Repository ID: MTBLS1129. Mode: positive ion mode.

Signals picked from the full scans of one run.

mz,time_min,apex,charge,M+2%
82.014,2.97,3.1e3,-,-
241.999,2.97,2.4e3,-,-
606.845,2.97,8.4e3,1,-
564.359,2.97,5.6e3,-,-
607.354,2.97,4.9e3,2,-
271.920,2.97,2.7e3,-,-
569.310,2.97,2.5e3,-,-
656.259,2.97,2.4e3,-,-
276.126,2.98,6.1e3,-,-
623.295,2.98,3.0e3,-,-
547.322,2.98,2.4e3,-,-
956.740,2.98,3.9e3,-,-
956.886,2.98,3.2e3,-,-
236.995,2.98,2.9e3,-,-
957.036,2.98,2.5e3,-,-
577.658,2.98,2.4e3,-,-
611.968,2.99,1.0e4,3,-
674.904,2.99,5.4e3,-,-
459.981,2.99,4.6e3,-,-
956.595,2.99,3.2e3,-,-
522.207,2.99,2.6e3,-,-
957.023,2.99,2.6e3,-,-
957.162,2.99,2.5e3,-,-
468.967,2.99,2.4e3,-,-
468.718,3.00,2.5e3,-,-
218.977,3.00,2.4e3,-,-
581.282,3.00,2.4e3,-,-
183.185,3.00,4.7e3,-,-
437.254,3.00,3.0e3,-,-
265.223,3.01,1.1e4,2,-
616.661,3.01,3.6e3,-,-
703.031,3.01,3.3e3,3,-
236.070,3.01,2.7e3,-,-
186.035,3.01,2.6e3,-,-
783.359,3.01,5.3e3,-,-
674.988,3.01,3.6e3,-,-
809.681,3.01,3.2e3,-,-
218.974,3.01,2.7e3,-,-
194.154,3.02,9.5e3,-,-
280.099,3.02,6.2e3,-,-
229.143,3.02,3.6e3,-,-
563.534,3.02,3.7e3,-,-
563.285,3.02,2.9e3,2,-
617.326,3.02,2.9e3,-,-
496.282,3.02,2.8e3,3,-
541.289,3.02,2.7e3,-,-
501.599,3.02,2.7e3,-,-
674.351,3.02,2.6e3,-,-
266.214,3.02,2.5e3,-,-
556.822,3.03,2.8e3,-,-
535.556,3.03,7.4e3,3,-
652.025,3.03,5.5e3,3,-
608.384,3.03,3.4e3,-,-
655.332,3.03,3.1e3,-,-
523.245,3.03,2.4e3,-,-
623.145,3.04,2.6e3,-,-
728.041,3.04,2.4e3,3,-
199.188,3.04,3.5e3,-,-
728.262,3.04,2.7e3,-,-
90.526,3.05,3.7e3,-,-
527.762,3.05,3.3e3,-,-
646.845,3.05,5.7e3,2,-
520.268,3.06,7.2e3,3,-
118.121,3.06,5.1e3,-,-
418.730,3.06,3.9e3,2,-
779.894,3.06,2.5e3,2,-
457.261,3.06,2.4e3,-,-
282.903,3.06,3.1e3,-,-
689.111,3.07,1.5e4,1,-
689.313,3.07,1.5e4,-,-
689.511,3.07,1.3e4,-,-
861.381,3.07,1.1e4,2,-
861.135,3.07,1.1e4,2,-
689.711,3.07,7.5e3,-,-
688.911,3.07,7.5e3,1,-
860.889,3.07,6.3e3,-,-
551.696,3.07,5.7e3,-,-
551.898,3.07,4.2e3,-,-
551.495,3.07,3.8e3,-,-
623.451,3.07,2.9e3,-,-
736.074,3.07,2.6e3,-,-
870.871,3.07,2.5e3,-,-
870.620,3.07,2.4e3,2,-
861.388,3.08,1.4e4,1,-
817.935,3.08,3.9e3,2,-
558.274,3.08,3.3e3,3,-
627.650,3.08,3.2e3,-,-
502.774,3.08,2.9e3,-,-
484.245,3.08,2.8e3,2,-
552.096,3.08,2.6e3,-,-
514.786,3.08,2.9e3,-,-
706.583,3.08,2.7e3,-,-
503.233,3.08,2.6e3,3,-
271.920,3.08,2.4e3,-,-
491.729,3.09,4.9e3,2,-
765.178,3.09,4.3e3,-,-
834.980,3.09,3.2e3,2,-
652.412,3.09,3.0e3,-,-
556.989,3.09,1.1e4,3,-
569.639,3.09,2.9e3,-,-
675.304,3.10,8.8e3,-,-
843.126,3.10,5.6e3,-,-
675.506,3.10,5.5e3,-,-
326.067,3.10,2.7e3,-,-
674.903,3.10,1.2e4,-,-
675.104,3.10,1.1e4,-,-
843.628,3.10,9.7e3,2,-
843.375,3.10,8.6e3,2,-
675.704,3.10,3.8e3,-,-
539.300,3.11,7.2e3,3,-
443.008,3.11,3.2e3,-,-
459.750,3.11,3.2e3,2,-
808.437,3.11,2.8e3,-,-
639.815,3.11,2.4e3,2,-
451.218,3.12,1.1e4,1,-
497.210,3.12,8.9e3,3,-
745.319,3.12,3.3e3,2,-
484.562,3.12,2.4e3,-,-
470.761,3.12,8.6e3,2,-
633.321,3.12,5.6e3,2,-
552.307,3.12,5.6e3,2,-
585.841,3.12,3.5e3,2,-
714.072,3.12,3.5e3,-,-
738.325,3.12,3.0e3,-,-
706.430,3.13,4.4e3,-,-
935.988,3.13,2.7e3,-,-
367.109,3.13,1.1e4,-,-
422.553,3.13,6.1e3,-,-
913.423,3.13,3.6e3,-,-
282.903,3.13,3.4e3,-,-
535.804,3.13,3.2e3,-,-
913.225,3.13,3.1e3,-,-
936.272,3.13,2.6e3,-,-
614.360,3.13,2.6e3,-,-
717.579,3.14,1.5e4,-,-
657.863,3.14,1.3e4,-,-
789.234,3.14,1.2e4,-,-
658.032,3.14,9.8e3,-,-
789.434,3.14,8.3e3,-,-
876.699,3.14,6.7e3,-,-
658.198,3.14,4.5e3,-,-
877.143,3.14,3.7e3,-,-
150.037,3.14,3.1e3,-,-
913.625,3.14,2.9e3,-,-
273.166,3.14,1.5e4,1,-
359.142,3.14,1.3e4,1,-
876.920,3.14,6.9e3,-,-
876.810,3.14,6.2e3,-,-
877.030,3.14,4.8e3,-,-
986.281,3.14,4.3e3,-,-
986.410,3.14,4.3e3,-,-
986.157,3.14,3.6e3,2,-
692.874,3.14,3.1e3,-,-
693.366,3.14,2.4e3,-,-
717.756,3.15,1.1e4,-,-
789.331,3.15,9.4e3,-,-
656.155,3.15,3.4e3,-,-
718.127,3.15,3.0e3,-,-
229.139,3.15,9.2e3,-,-
432.743,3.15,5.0e3,-,-
789.732,3.15,3.2e3,-,-
760.584,3.15,3.0e3,-,-
724.345,3.15,2.4e3,2,-
239.088,3.16,1.5e4,-,-
217.107,3.16,5.6e3,-,-
549.316,3.16,3.1e3,2,-
173.078,3.16,2.6e3,-,-
272.933,3.16,8.7e3,-,-
572.831,3.16,6.5e3,2,-
260.185,3.16,4.8e3,-,-
277.066,3.16,3.1e3,-,-
173.081,3.16,2.7e3,-,-
358.712,3.17,5.9e3,-,-
204.106,3.17,3.9e3,-,-
788.729,3.17,2.9e3,-,-
541.277,3.17,2.4e3,3,-
781.416,3.18,2.4e3,3,-
229.142,3.19,8.6e3,-,-
464.284,3.19,3.4e3,2,-
569.275,3.19,3.3e3,3,-
612.881,3.19,2.6e3,2,-
271.913,3.19,2.5e3,-,-
165.044,3.20,3.4e3,-,-
282.907,3.20,3.3e3,-,-
574.303,3.20,3.2e3,-,-
734.691,3.20,2.9e3,-,-
274.965,3.20,2.8e3,-,-
574.312,3.21,4.1e3,2,-
765.090,3.21,3.1e3,-,-
574.061,3.21,2.9e3,2,-
430.242,3.21,9.0e3,-,-
274.968,3.22,2.8e3,-,-
216.950,3.22,2.4e3,-,-
672.444,3.23,4.5e3,-,-
560.971,3.23,3.3e3,3,-
129.979,3.23,2.5e3,-,-
156.040,3.25,4.3e3,-,-
545.557,3.25,3.5e3,-,-
645.343,3.25,3.1e3,2,-
595.958,3.25,2.9e3,-,-
